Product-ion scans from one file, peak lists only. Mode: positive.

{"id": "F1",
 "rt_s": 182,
 "mz_array": [599.5000],
 "intensity_array": [999]}

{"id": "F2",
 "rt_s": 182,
 "mz_array": [184.1000],
 "intensity_array": [999]}

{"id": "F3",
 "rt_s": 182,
 "mz_array": [597.5000],
 "intensity_array": [999]}

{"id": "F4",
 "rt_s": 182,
 "mz_array": [577.5000],
 "intensity_array": [999]}

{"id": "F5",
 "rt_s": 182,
 "mz_array": [575.5000],
 "intensity_array": [999]}

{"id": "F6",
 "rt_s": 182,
 "mz_array": [346.3000],
 "intensity_array": [999]}

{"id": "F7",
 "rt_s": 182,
 "mz_array": [184.1000],
 "intensity_array": [999]}

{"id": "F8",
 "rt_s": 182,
 "mz_array": [184.1000],
 "intensity_array": [999]}

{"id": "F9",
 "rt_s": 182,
 "mz_array": [551.5000],
 "intensity_array": [999]}

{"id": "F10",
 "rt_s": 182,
 "mz_array": [549.5000],
 "intensity_array": [999]}

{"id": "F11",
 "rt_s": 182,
 "mz_array": [184.1000],
 "intensity_array": [999]}

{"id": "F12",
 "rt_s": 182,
 "mz_array": [184.1000],
 "intensity_array": [999]}

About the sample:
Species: Mus musculus
Mass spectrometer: Agilent 6460 QQQ
Fraction: condensate
Treatment: MED1 low-complexity domain with 150 nM RNA
Metabolite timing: added before incubation
Material: liver metabolite extract with MED1 condensates
Method: standard dilution 1 in 20
Extract: no heat step
Data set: Biomolecular condensates create phospholipid-enriched microenvironments (Part 6)
